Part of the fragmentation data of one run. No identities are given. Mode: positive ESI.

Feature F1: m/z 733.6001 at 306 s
184.0724:24 657.5311:1 675.5450:100 733.5945:23

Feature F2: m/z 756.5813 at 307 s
184.0735:8 186.0780:1 203.1805:3 268.9846:2 285.2610:2 366.3715:2 514.4573:4 514.4846:2 515.4698:15 515.5135:2 545.5057:21 573.4843:2 573.5161:2 622.5025:1 638.4509:6 638.4742:2 639.4563:41 696.2614:1 696.2912:2 696.4234:2 697.4938:5 697.5204:12 697.5576:6 698.4764:2 698.5287:100 721.4644:1 739.4272:1 739.9953:1

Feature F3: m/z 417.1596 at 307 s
69.0746:1 119.0824:2 147.1146:7 162.9373:1 162.9467:5 215.1400:8 229.0106:6 229.1516:2 236.2294:3 236.2479:2 256.2054:2 271.2115:4 279.1139:2 305.0285:2 335.1792:4 348.2514:15 348.7232:1 348.7535:5 357.2487:71 357.7459:10 361.0904:6 361.1144:4 386.7702:7 387.2631:3 400.3471:9 417.1617:100

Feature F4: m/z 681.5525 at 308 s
59.0629:2 223.0499:1 271.2031:1 453.1326:1 468.4707:1 468.4953:1 474.4509:1 474.4726:1 492.4733:1 498.4893:10 498.5197:1 509.1873:5 565.2303:1 565.2546:3 608.3837:1 621.3155:18 622.4789:25 639.3026:1 664.4615:2 679.3855:1 681.5540:100

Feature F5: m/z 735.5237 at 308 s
104.1070:2 184.0720:26 185.0741:5 327.0775:1 415.3094:1 552.4818:15 552.5052:3 616.1709:3 617.1708:16 617.1963:8 638.4375:6 638.4634:5 638.4783:8 675.9612:5 675.9822:6 676.4438:3 676.4733:6 676.5008:5 676.5320:3 676.5547:11 677.5569:100 697.5087:24 697.5561:7 698.5346:7 705.4911:7 705.5170:5 705.5497:5 706.0309:11

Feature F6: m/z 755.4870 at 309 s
118.1179:1 184.0751:2 185.0694:1 186.0903:1 268.9797:2 514.4517:6 514.4823:3 572.4968:4 581.1024:1 638.4509:20 696.4568:1 696.4996:3 697.5273:52 755.4905:100

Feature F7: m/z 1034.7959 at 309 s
413.2550:26 413.2684:6 413.2870:3 414.2681:20 414.2882:12 514.4572:11 638.4340:16 643.2922:37 643.3309:3 644.3065:100 697.5256:84 697.5547:14 698.5267:30 975.1887:16 975.5105:4 975.5325:8 1034.8096:54

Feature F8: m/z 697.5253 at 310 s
514.4600:17 638.4572:27 697.5298:100

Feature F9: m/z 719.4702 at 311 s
184.0732:100 185.0801:5 203.1437:3 219.1744:49 301.1387:8 441.3031:27 496.2811:4 497.2991:4 616.3898:4 616.4238:7 617.1963:13 683.5591:4 697.5312:5 701.5931:3 702.4343:20 702.4582:38 719.4725:83

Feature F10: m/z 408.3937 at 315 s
57.0711:1 59.0625:1 71.0870:2 113.1320:3 121.0276:1 149.0223:100 167.0331:15 261.1498:3 279.1591:11 390.0268:3 391.2838:59

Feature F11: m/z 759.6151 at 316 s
184.0725:24 683.5521:1 701.5599:100 759.6086:21

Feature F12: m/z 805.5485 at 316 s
184.0764:3 413.2647:1 414.2607:3 415.2866:1 540.4712:10 622.4784:1 664.4627:25 723.5427:85 724.5572:3 743.4998:3 746.4730:3 805.5469:100

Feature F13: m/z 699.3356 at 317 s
184.0703:19 184.0804:18 494.4823:16 516.4731:85 516.5063:8 579.5663:13 601.5300:7 640.4444:39 640.4763:100 682.3990:42

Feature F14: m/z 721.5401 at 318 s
101.1079:7 184.0710:3 280.2646:1 286.9372:1 462.2992:1 500.4865:5 501.4866:3 518.4802:2 518.5050:1 519.4883:4 520.5135:1 540.4843:2 621.3450:6 622.3509:8 622.3899:2 629.5111:1 680.4114:1 691.9914:7 704.4703:3 719.7354:1 721.5369:100

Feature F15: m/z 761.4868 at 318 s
104.1053:1 184.0702:16 185.0744:8 186.0748:2 219.1716:8 540.4771:3 632.3292:2 632.3643:1 664.4529:1 664.4949:1 685.5515:2 688.4010:4 688.4224:2 701.9844:4 702.4993:2 702.5593:18 702.5929:3 703.5691:100 723.5475:13 724.5296:1 731.5215:8 740.4472:3 744.4630:4

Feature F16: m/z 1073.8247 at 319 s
540.4666:4 541.4717:1 664.4662:14 675.4190:2 723.2707:2 723.5441:100 724.5505:17 739.5295:1 882.6203:3 1012.9129:1 1043.9401:1 1044.2046:2 1073.8163:40

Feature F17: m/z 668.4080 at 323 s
159.0810:7 175.0169:3 215.1415:5 231.0804:4 251.1093:2 253.1203:8 271.2071:2 287.1351:1 309.1894:2 413.2636:1 539.2588:9 595.3199:27 651.3839:100 668.4146:27

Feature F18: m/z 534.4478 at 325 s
55.0599:7 88.1102:61 149.0163:3 256.2628:4 267.2697:12 268.2726:16 307.0987:13 339.1819:4 363.1639:32 397.0538:14 414.3419:10 439.1255:20 457.2819:5 475.2920:10 475.3120:5 517.3404:27 534.4529:100

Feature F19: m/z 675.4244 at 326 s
86.0993:1 184.0730:21 397.2817:1 616.1937:1 617.1848:2 657.5042:1 657.5462:1 658.4861:1 675.4284:100

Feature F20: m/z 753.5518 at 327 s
101.1057:1 184.0735:4 280.2656:1 413.2739:1 475.3766:1 528.4720:2 570.4453:1 570.4763:2 630.4128:5 630.4415:3 652.4756:5 674.4410:1 694.4768:1 694.5106:2 695.5268:1 695.5578:1 695.5892:2 711.5428:17 712.5405:2 712.5540:1 712.5790:1 722.5377:1 724.5156:1 733.5494:2 734.5150:1 736.5245:1 753.5410:100

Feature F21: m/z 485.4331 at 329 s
59.0630:19 324.2269:1 365.1155:1 436.4143:3 467.3418:3 467.4578:3 485.4341:100

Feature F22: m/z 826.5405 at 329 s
184.0710:1 185.0769:1 643.4756:10 744.5745:1 767.4607:12 768.5484:4 808.5885:3 826.5413:100

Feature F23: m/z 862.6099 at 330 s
184.0719:10 602.5190:1 774.5749:1 775.5591:1 804.5599:100 845.5703:1 862.6115:28

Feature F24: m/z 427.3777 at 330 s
71.0921:1 83.0850:3 93.0666:5 97.1035:3 121.1036:9 139.1095:12 149.0932:2 185.1185:77 203.1318:6 297.2406:14 315.2573:16 383.1659:5 397.2355:4 410.3655:5 410.3836:5 410.4046:7 410.4255:2 427.3811:100

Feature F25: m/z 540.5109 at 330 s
59.0625:16 191.1069:6 207.0978:3 453.3443:7 491.4372:14 505.4498:25 523.3503:4 523.3771:18 523.4268:9 540.5085:100

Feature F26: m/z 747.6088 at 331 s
125.0033:1 184.0728:30 301.1419:2 469.3283:3 689.5549:38 729.5958:2 729.6151:1 742.5751:1 747.5984:100

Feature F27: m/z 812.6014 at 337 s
184.0728:17 547.4669:1 569.4296:2 594.3575:1 626.5068:2 627.5297:4 671.4143:1 671.4838:1 693.4404:1 752.5187:6 753.4454:1 753.4841:1 754.5414:57 754.6062:1 754.7244:1 760.4858:1 794.5903:4 812.5955:100

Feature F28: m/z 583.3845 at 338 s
163.1153:4 203.1437:3 219.1736:100 583.3889:75

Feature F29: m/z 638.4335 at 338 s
88.1126:5 215.1406:1 223.0471:3 271.2100:2 279.1158:2 335.1743:4 377.0992:1 453.1235:6 509.1853:21 565.2555:16 621.3118:100 638.4349:33

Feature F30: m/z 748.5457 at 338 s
125.0095:3 184.0725:100 185.0759:5 219.1716:6 301.1377:10 437.3216:3 466.3536:6 470.3268:4 689.4650:5 690.5476:12

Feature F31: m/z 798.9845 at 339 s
57.0728:2 149.0208:26 167.0364:12 184.0698:18 279.1565:6 391.2917:100 392.2987:5 613.5029:2 682.4838:2

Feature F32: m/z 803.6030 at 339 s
184.0728:2 203.1416:3 204.1451:2 219.1740:100 220.1773:82 221.1801:22 413.2679:2 619.4750:1 620.4739:7 729.4657:1 730.4758:5 744.4655:8 786.5373:37 800.9985:2

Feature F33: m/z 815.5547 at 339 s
184.0729:10 185.0768:2 219.1722:2 756.5581:6 757.5580:100

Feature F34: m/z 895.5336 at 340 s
184.0773:5 219.1737:1 283.0222:12 613.5361:2 635.4815:2 635.5159:6 732.3942:1 737.5561:1 752.5018:2 778.5360:7 779.4978:4 780.5543:2 805.5528:1 807.5470:2 808.5681:3 808.5934:8 835.5266:15 835.5533:8 895.5249:100

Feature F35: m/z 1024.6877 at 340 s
264.2690:8 282.2764:1 502.4952:5 504.5146:2 518.8560:1 520.5097:57 538.5234:13 682.5665:3 682.5852:2 700.5475:1 700.5870:2 778.5070:1 844.6114:9 844.6487:3 860.5452:1 862.6204:8 1006.6721:66 1024.6863:100

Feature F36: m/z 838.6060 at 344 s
184.0723:10 780.5563:100 838.6111:23

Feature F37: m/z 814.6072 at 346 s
184.0712:12 631.4680:2 755.4637:2 756.5563:100 781.5657:1 814.5985:30

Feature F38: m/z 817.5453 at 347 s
179.1057:3 184.0722:6 219.1744:16 235.1725:1 364.1848:1 459.1967:1 470.2355:2 502.2835:1 503.2833:1 518.2530:1 519.2584:2 526.2828:1 526.3052:2 576.2650:2 582.3463:2 632.3412:2 672.4949:2 688.3922:6 698.4517:1 744.4749:2 757.4715:1 758.4742:1 759.5457:5 759.5721:17 772.5247:1 802.5671:1 803.5150:1 817.5455:100

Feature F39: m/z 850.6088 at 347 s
184.0728:13 790.5250:1 792.5594:100 850.6084:59

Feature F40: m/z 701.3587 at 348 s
184.0731:100 683.5367:4 684.4596:9 684.4836:3

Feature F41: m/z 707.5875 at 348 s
184.0725:16 185.0768:7 186.0773:11 187.0803:2 689.5774:2 703.5830:2 705.3522:1 707.5891:100

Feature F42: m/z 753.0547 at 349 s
184.0726:37 313.2740:1 478.3317:4 524.2950:1 524.3250:3 542.4835:1 542.5042:8 597.4850:1 619.4484:1 619.4767:11 619.5098:1 666.4846:25 667.4799:1 667.5024:3 701.3566:1 703.5791:74 704.5814:9 725.5611:100 726.5648:8 743.4375:2 743.4699:15 753.0637:17

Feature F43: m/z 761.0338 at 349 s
184.0720:25 462.8012:1 478.3347:3 502.4899:1 520.5175:2 524.3156:5 597.4525:1 632.9054:1 632.9246:2 682.4664:1 701.3604:1 703.5774:100 731.5024:2 761.0358:71

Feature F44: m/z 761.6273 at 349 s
184.0727:18 703.5762:100 761.6205:25

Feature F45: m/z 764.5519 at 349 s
184.0730:18 185.0781:1 186.0823:1 542.4867:2 543.4962:2 579.5351:3 619.4797:1 620.4708:1 623.4859:1 623.5051:1 666.4793:2 667.4908:3 703.5992:2 704.5703:3 705.5893:3 705.6071:1 706.5842:11 706.6232:1 725.5610:12 726.5487:9 726.6038:1 727.6117:2 734.5380:1 743.4602:2 744.4968:1 745.5003:1 762.1168:1 764.5566:100

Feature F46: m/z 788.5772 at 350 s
86.0959:8 184.0725:76 198.0913:7 603.5187:8 647.5075:19 647.5320:5 703.5844:7 717.5823:5 730.5388:11 780.5580:100 782.5602:7 782.5845:5

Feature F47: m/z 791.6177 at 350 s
184.0727:89 185.0741:10 524.2952:3 608.4518:3 608.4797:11 608.5208:6 619.4642:17 619.4892:7 620.4550:2 703.5488:4 703.5958:8 704.5684:30 709.5906:4 732.4374:10 732.4831:9 743.4376:4 743.4832:11 744.4583:4 762.0544:3 780.5546:100 781.5356:8 781.5859:13 782.5483:11 784.5537:4 784.5998:4

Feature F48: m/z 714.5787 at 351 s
184.0733:34 502.4964:2 520.5115:2 542.4934:18 543.5006:2 573.4890:18 666.4839:31 667.4869:5 685.0255:2 685.5599:2 703.5760:100 704.5782:12

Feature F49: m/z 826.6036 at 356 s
184.0718:24 185.0759:2 627.5350:2 643.4768:7 643.5134:2 643.5409:1 643.5613:1 766.5458:3 766.6034:2 767.4355:2 767.4921:4 768.5537:100 782.5464:2 808.5852:1

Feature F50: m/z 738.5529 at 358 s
184.0710:1 313.2750:10 542.4908:3 568.5080:3 597.4896:100 666.4838:5 679.4796:5 692.4978:4 725.5575:19 726.5522:2

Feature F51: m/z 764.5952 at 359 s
184.0729:78 337.2709:7 568.5143:4 579.5333:11 623.5015:100 692.4925:6 706.5350:83 751.5749:9

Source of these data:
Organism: Homo sapiens
Clinical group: Normoglycemic
Method: reversed-phase LC-MS QTOF positive mode
Neuropathy: Neuropathy
Material: plasma
Title: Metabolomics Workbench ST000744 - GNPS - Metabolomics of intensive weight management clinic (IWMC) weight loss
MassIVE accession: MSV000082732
